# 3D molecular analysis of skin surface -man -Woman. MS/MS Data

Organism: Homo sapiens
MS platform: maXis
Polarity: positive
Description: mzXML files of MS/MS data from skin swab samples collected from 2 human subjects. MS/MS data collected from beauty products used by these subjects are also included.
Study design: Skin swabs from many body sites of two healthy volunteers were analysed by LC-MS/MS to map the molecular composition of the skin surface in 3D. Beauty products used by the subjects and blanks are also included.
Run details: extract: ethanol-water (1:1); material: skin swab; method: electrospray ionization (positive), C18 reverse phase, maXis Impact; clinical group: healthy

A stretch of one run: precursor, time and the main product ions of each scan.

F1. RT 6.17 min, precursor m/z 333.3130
strong (>30%): 164.918 164.941 257.005 263.996 264.957 331.094 331.213
medium (5-30%): 192.906

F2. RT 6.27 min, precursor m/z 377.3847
strong (>30%): 107.965 195.123 263.945 297.242 375.072
medium (5-30%): 309.159 317.159 322.215 329.199 337.826

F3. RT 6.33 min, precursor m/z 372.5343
strong (>30%): 122.055 143.088 213.038 218.948 269.152 281.740 282.148 283.260 284.257 310.310 311.315 338.309 345.213 353.885 354.331 356.341
medium (5-30%): 343.958 355.065 368.031 370.371

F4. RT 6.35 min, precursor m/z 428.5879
strong (>30%): 121.103 161.109 263.754 292.750 309.277 310.279 338.031 413.433 421.062
medium (5-30%): 136.911 137.006 149.142 171.058 190.905 195.919 224.212 273.094 273.179 289.126 300.902 304.944 309.170 311.283 320.385 321.219 321.330 332.820 341.203 360.041 386.195 394.430 401.735 408.998 410.190 410.480 426.341

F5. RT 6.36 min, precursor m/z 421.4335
strong (>30%): 341.267 342.274
medium (5-30%): 149.188 175.000 255.063 288.909 320.991 341.218 341.986 342.321 343.270 343.902 344.279 347.287 359.907 376.963 419.116 419.275 419.687
weak (<5%): 100.918 356.029

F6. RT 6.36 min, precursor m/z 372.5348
strong (>30%): 84.936 125.134 231.895 243.056 283.258 284.261 312.971 320.307 323.341 325.222 333.139 341.177 359.262
medium (5-30%): 251.209 276.988

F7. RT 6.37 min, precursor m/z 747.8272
strong (>30%): 135.006 207.098 233.957 245.076 255.022 264.155 283.034 288.804 315.002 382.999 418.994 426.966 431.042 443.211 446.972 479.995 482.059 505.876 524.907 549.193 577.169 588.926 598.877 609.947 655.008 659.977 680.817 687.275 691.172 699.888 699.962 700.009 702.006 719.410 745.126 745.457

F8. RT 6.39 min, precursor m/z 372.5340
strong (>30%): 159.812 183.910 184.883 188.048 253.857 265.269 283.259 284.260 290.871 310.310 311.313 314.966 331.945
medium (5-30%): 143.817 273.113 287.140 331.170 355.290 369.207 370.160

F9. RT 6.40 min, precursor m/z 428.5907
strong (>30%): 149.930 307.985 309.272 337.040 346.127 368.309 371.175 390.213 415.206 424.519 426.296
medium (5-30%): 135.117 237.942 255.171 261.204 276.792 311.318 317.893 333.266 375.446 386.182 387.129 402.193 410.331 426.345

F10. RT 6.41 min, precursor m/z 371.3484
strong (>30%): 104.083 127.069 240.988 255.839 283.256 284.264 299.978 310.953 311.206 314.828 318.127 327.217 330.204 348.155 352.329 367.332 368.354 369.152 369.226 369.253 369.291 369.357
medium (5-30%): 357.066 369.414

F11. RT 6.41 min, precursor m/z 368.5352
strong (>30%): 110.979 181.154 327.195 328.222
medium (5-30%): 97.099 248.982 266.297 301.140 306.990 308.988 329.196 329.224 345.209 351.314 359.265
weak (<5%): 332.700

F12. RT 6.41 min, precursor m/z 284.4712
strong (>30%): 139.148 169.158 180.119 196.025 197.115 219.210 222.095 244.982 265.246 266.222 282.275

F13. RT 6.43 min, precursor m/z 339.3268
strong (>30%): 142.931 213.195 255.921 256.759 257.030 277.962 296.195 337.325
medium (5-30%): 262.734

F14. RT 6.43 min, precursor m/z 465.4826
strong (>30%): 385.290 386.291
medium (5-30%): 135.001 184.937 198.961 251.084 255.199 287.986 326.134 339.151 341.092 366.078 371.167 385.112 385.233 387.297 388.854 425.175 426.197 463.318

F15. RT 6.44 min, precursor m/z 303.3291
strong (>30%): 135.008 211.855 213.960 244.989 301.136

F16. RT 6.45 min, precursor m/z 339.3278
strong (>30%): 76.921 135.001 142.936 177.968 192.875 215.251 236.964 250.854 256.007 267.210 268.180 271.976 273.886 277.952 279.144 296.130 296.867 298.013 299.158 301.136 301.206 314.143 337.107
medium (5-30%): 124.046 194.931 224.912 230.902 337.168 337.226

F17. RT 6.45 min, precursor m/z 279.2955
strong (>30%): 106.034 144.137 149.022 150.025 161.099 167.035 167.104 190.927 277.209 277.246
medium (5-30%): 206.079 244.802

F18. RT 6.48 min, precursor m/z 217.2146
strong (>30%): 84.000 85.083 87.091 173.104 214.901

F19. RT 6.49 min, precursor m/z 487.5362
strong (>30%): 135.001 239.149 337.208 341.898 372.195 407.333 409.352 485.295 485.790
medium (5-30%): 124.987 173.857 227.186 237.148 240.796 257.075 257.254 302.139 313.210 314.994 326.091 335.260 351.997 354.259 375.952 383.150 383.240 406.174 408.338 409.457 422.001 424.191 442.184 451.370 469.912 474.504 485.240

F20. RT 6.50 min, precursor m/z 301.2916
strong (>30%): 101.026 107.973 169.125 229.032 240.982 243.173 257.024 259.256 284.284 299.148
medium (5-30%): 110.971 270.263

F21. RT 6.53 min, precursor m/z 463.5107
strong (>30%): 164.915 191.147 198.961 224.101 227.198 230.941 239.045 259.009 262.798 289.092 291.230 297.128 311.093 311.153 337.190 374.163 383.146 386.331 402.181 409.167 423.171 425.203 452.279 460.270 460.803 461.189 461.295 461.735
medium (5-30%): 381.866

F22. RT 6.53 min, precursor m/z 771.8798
strong (>30%): 116.997 157.805 171.066 227.123 282.970 315.001 315.167 315.217 316.175 360.896 366.006 371.163 374.980 380.351 402.684 412.058 418.798 421.008 432.923 498.900 521.311 531.418 570.909 575.291 585.974 588.993 659.864 685.375 686.383 705.849 715.955 720.477 724.923 735.456 759.599 769.641

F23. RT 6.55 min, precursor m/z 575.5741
strong (>30%): 215.862 239.086 243.179 245.113 358.044 359.039 364.933 370.998 372.940 447.253 448.095 448.988 450.964 467.000 467.207 467.951 471.332 480.945 482.952 496.385 513.219 518.729 549.141 572.974 573.851
medium (5-30%): 265.155 398.296 429.659 432.120 497.124 522.793

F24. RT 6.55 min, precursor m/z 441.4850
strong (>30%): 150.899 170.938 174.965 219.965 239.994 244.127 247.011 256.845 271.160 281.109 308.963 333.106 340.317 341.320 373.163 381.139 392.274 400.113 403.818 423.904 424.383 427.294 439.143 439.189 439.267 439.385

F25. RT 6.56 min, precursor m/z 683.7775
strong (>30%): 95.051 160.948 214.123 230.107 231.123 271.045 288.145 301.157 311.027 315.192 335.832 352.863 358.881 369.207 373.175 380.933 381.007 398.947 401.160 402.968 408.965 442.891 447.451 468.907 500.947 520.108 530.143 552.845 595.171 597.312 619.310 629.337 639.360 642.216 668.273 680.447

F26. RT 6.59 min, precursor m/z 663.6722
strong (>30%): 121.059 133.089 142.938 177.106 195.065 196.064 229.161 239.076 240.858 265.100 283.108 291.225 293.237 301.285 317.088 321.693 325.229 407.269 455.318 477.125 528.917 537.726 538.118 543.198 543.383 551.171 559.377 573.913 583.366 583.462 592.272 610.654 645.448 656.454 661.279 661.429

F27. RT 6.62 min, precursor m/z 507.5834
strong (>30%): 127.038 135.001 142.057 146.936 171.058 174.955 188.944 200.093 228.020 297.817 303.763 351.206 354.821 392.953 393.928 399.059 415.255 415.985 421.227 422.216 425.913 435.240 440.173 441.297 448.297 449.785 460.722 464.548 467.800 471.245 482.683 485.818 505.321 505.356
medium (5-30%): 258.954

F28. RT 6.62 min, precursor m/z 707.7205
strong (>30%): 100.956 146.194 174.992 192.933 239.082 265.103 312.952 359.043 374.891 385.948 426.891 453.909 463.053 500.181 503.265 515.372 516.321 519.332 523.945 542.104 553.326 575.138 578.383 587.412 590.404 602.011 608.438 627.446 629.472 630.076 644.841 653.826 653.983 676.347 690.397 705.367

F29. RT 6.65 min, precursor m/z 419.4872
strong (>30%): 93.117 135.004 155.073 223.280 224.122 231.135 293.125 301.144 307.978 327.217 336.189 337.859 340.204 359.017 367.439 416.383 417.163

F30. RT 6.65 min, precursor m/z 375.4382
strong (>30%): 162.903 179.783 253.204 254.999 259.076 293.023 336.102 341.699 344.112 352.061 360.201 371.727 373.227 373.356
medium (5-30%): 230.095

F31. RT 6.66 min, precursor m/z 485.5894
strong (>30%): 89.059 120.006 133.080 188.900 253.220 280.989 283.989 346.231 359.204 362.384 365.131 375.246 386.926 392.934 406.174 418.884 444.170 453.719 477.795 482.255
medium (5-30%): 238.846 332.943 440.855

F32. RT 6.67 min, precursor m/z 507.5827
strong (>30%): 158.960 161.069 201.159 203.940 209.899 243.115 281.183 287.973 294.213 330.956 341.207 357.018 371.171 374.996 387.733 414.978 421.217 425.163 449.259 449.795 456.364 468.804 503.954 505.308 505.348 505.442
medium (5-30%): 130.029 143.937 292.199 378.135 400.750 499.323

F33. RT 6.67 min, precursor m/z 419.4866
strong (>30%): 133.002 141.889 171.121 177.862 210.089 261.706 270.126 305.946 332.177 354.151 359.028 372.975 377.172 387.247 401.265 417.281
medium (5-30%): 416.461 417.220

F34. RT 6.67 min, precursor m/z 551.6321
strong (>30%): 141.044 247.878 248.016 270.978 272.147 304.920 314.751 319.126 320.186 322.951 368.222 377.014 388.395 393.155 413.906 426.937 455.162 465.038 523.294 539.486 540.438 549.309
medium (5-30%): 323.223 446.110

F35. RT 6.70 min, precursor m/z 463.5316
strong (>30%): 105.071 132.097 174.984 224.880 253.141 281.236 293.166 308.946 322.133 331.004 349.958 350.998 371.172 378.433 380.165 381.330 416.997 422.971 427.328 461.281
medium (5-30%): 463.537

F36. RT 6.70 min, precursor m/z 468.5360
strong (>30%): 165.993 201.168 213.088 214.936 225.121 297.238 298.962 306.876 309.800 309.856 335.173 364.053 365.406 380.992 382.057 398.197 406.981 410.005 451.311 465.317 466.348 466.434
medium (5-30%): 265.953 282.018 282.118 282.272

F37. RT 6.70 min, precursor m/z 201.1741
strong (>30%): 134.971 157.074 158.958 168.004 175.938 176.953 186.972 187.135 199.128

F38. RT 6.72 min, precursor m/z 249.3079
strong (>30%): 124.990 128.985 130.950 176.136 214.150 214.179 215.117 216.772

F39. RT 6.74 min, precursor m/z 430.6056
strong (>30%): 95.084 109.101 126.075 204.096 210.848 216.116 226.949 230.887 252.878 253.746 266.862 274.750 293.169 295.183 297.941 311.293 312.296 313.290 316.058 321.180 326.965 345.990 359.115 365.177 366.814 370.964 379.831 389.113 389.894 397.237 409.272 410.968 414.692 421.139 428.315 428.383

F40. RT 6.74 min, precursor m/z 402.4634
strong (>30%): 129.995 139.075 229.052 232.089 308.986 311.315 314.006 317.833 333.968 341.239 346.827 359.167 360.164 363.954 399.258 400.356
